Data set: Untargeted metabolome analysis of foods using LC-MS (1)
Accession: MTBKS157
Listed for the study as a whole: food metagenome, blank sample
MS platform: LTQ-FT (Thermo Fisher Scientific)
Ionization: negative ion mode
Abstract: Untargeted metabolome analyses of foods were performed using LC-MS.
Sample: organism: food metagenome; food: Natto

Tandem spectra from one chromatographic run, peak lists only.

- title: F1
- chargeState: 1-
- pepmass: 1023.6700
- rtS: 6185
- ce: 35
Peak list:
693.6247 0.07
694.6481 0.10
695.7010 0.04
986.5741 0.10
987.7007 0.15
1004.6636 0.79
1005.6462 1.00
$$$$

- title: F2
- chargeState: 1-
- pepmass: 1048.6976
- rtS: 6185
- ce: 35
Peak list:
706.7052 0.08
707.6274 0.17
708.6467 0.05
1013.6705 0.14
1014.6736 0.07
1031.1101 0.06
1031.7115 1.00
1032.6191 0.56
$$$$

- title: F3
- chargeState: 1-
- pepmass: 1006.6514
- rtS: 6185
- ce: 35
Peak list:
452.4043 0.04
678.3711 0.07
679.6392 0.15
970.8828 0.06
971.6167 0.11
988.6300 0.36
989.6504 1.00
$$$$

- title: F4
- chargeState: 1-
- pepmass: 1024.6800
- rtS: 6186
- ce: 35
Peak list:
694.5637 0.06
695.5901 0.05
987.6887 0.11
988.7117 0.05
1005.5980 1.00
1006.6228 0.55
$$$$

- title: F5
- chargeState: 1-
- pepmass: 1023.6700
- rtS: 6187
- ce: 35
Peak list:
693.6212 0.06
694.6185 0.09
986.6768 0.10
987.7375 0.08
1004.6377 1.00
1005.6089 0.56
$$$$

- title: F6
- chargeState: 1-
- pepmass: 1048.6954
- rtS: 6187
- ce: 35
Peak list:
466.2616 0.04
706.5877 0.05
707.5625 0.16
708.6747 0.06
1013.6437 0.13
1014.7749 0.08
1031.6401 1.00
1032.6436 0.59
$$$$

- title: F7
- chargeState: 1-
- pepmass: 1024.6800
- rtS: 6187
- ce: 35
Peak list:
694.5833 0.07
695.5948 0.06
988.7151 0.12
1004.7231 0.05
1005.7433 0.28
1006.6416 1.00
$$$$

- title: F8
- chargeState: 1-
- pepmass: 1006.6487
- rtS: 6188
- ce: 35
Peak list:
665.5790 0.07
678.6205 0.12
679.4982 0.14
971.5754 0.13
988.7489 0.36
989.6508 1.00
$$$$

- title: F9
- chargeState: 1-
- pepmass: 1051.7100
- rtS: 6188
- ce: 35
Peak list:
707.5933 0.07
708.6412 0.09
1014.6794 0.10
1032.6659 1.00
1033.6370 0.27
$$$$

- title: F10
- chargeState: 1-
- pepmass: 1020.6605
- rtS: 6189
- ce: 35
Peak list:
692.6395 0.05
693.6171 0.13
985.6527 0.12
986.7865 0.05
1003.6152 1.00
1004.6129 0.40
$$$$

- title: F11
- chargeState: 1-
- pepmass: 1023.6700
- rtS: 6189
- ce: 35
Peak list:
693.6183 0.07
694.5905 0.09
986.6019 0.12
987.7480 0.06
1004.6946 1.00
1005.6349 0.33
$$$$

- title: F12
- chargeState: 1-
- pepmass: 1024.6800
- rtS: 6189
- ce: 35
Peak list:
693.7034 0.06
694.6331 0.07
695.5942 0.10
987.8748 0.06
988.6929 0.15
1004.9803 0.07
1005.8079 0.83
1006.7578 1.00
$$$$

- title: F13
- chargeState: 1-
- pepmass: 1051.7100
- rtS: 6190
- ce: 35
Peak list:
707.5517 0.10
708.6617 0.17
709.6276 0.08
1014.6910 0.12
1015.6884 0.13
1032.0952 0.11
1032.7231 0.88
1033.6577 1.00
$$$$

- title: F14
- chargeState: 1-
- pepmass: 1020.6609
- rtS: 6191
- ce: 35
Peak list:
692.5745 0.06
693.5563 0.16
694.6206 0.05
985.6611 0.12
986.6345 0.08
1003.6761 1.00
1004.6359 0.61
$$$$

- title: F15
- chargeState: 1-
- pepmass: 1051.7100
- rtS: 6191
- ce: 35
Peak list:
707.6836 0.08
708.6249 0.10
1014.6940 0.12
1015.7673 0.06
1032.7030 1.00
1033.6504 0.41
$$$$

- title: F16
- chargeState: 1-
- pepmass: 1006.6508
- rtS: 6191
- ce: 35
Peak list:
665.6549 0.04
678.5615 0.12
679.5621 0.16
971.6943 0.14
988.6326 0.32
989.6316 1.00
$$$$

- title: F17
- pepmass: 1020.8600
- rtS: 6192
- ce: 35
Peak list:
339.2781 0.05
452.4143 0.05
692.5530 0.18
984.6354 0.14
1002.6169 1.00
1003.6355 0.05
$$$$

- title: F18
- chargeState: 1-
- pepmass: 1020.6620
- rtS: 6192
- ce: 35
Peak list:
692.6447 0.07
693.6004 0.14
694.6142 0.04
985.6045 0.13
986.7310 0.05
1003.6672 1.00
1004.6184 0.43
$$$$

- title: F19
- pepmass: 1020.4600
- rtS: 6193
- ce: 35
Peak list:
339.3701 0.05
452.4423 0.06
692.5353 0.19
984.6194 0.16
1002.6039 1.00
$$$$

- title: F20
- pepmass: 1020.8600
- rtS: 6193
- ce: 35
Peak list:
452.4216 0.05
692.5577 0.18
984.5870 0.13
1002.6250 1.00
1003.6714 0.05
$$$$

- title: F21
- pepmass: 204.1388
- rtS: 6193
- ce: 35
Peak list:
909.8964 1.00
$$$$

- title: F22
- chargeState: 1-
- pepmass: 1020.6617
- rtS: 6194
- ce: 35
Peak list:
339.2818 0.04
452.4076 0.06
692.5667 0.19
984.7419 0.12
1002.6260 1.00
$$$$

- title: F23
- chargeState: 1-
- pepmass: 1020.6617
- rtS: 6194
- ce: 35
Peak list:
339.3214 0.06
452.3908 0.06
692.5676 0.19
693.5690 0.10
984.6525 0.13
985.6544 0.12
1002.6453 1.00
1003.6201 0.63
$$$$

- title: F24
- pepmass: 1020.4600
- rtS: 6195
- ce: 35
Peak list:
339.3414 0.05
452.3429 0.05
692.6307 0.17
984.5975 0.14
1002.6377 1.00
$$$$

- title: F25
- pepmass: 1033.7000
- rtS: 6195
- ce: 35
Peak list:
467.6666 0.05
511.5203 0.05
691.6152 0.22
708.6051 0.07
709.6242 0.06
1015.6365 1.00
$$$$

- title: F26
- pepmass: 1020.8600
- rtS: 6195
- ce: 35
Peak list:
339.3397 0.05
452.3484 0.05
692.5521 0.18
984.6377 0.15
1002.6067 1.00
1003.6941 0.04
$$$$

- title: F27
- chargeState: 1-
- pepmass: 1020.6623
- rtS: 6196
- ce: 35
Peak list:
339.3168 0.04
452.3780 0.05
692.5622 0.20
984.6084 0.15
1002.6868 1.00
$$$$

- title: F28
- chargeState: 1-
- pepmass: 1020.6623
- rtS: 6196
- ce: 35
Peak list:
339.2961 0.05
452.4398 0.06
692.6015 0.18
693.6686 0.09
984.6476 0.11
985.6423 0.09
1002.6288 1.00
1003.6243 0.59
$$$$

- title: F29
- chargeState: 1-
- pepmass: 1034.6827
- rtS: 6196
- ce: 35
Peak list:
339.3593 0.04
452.4252 0.05
692.5264 0.20
998.6318 0.15
1016.5907 1.00
$$$$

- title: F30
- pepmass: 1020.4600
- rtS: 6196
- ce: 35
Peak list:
339.3471 0.05
452.3724 0.05
692.5945 0.18
984.6067 0.14
1002.6313 1.00
$$$$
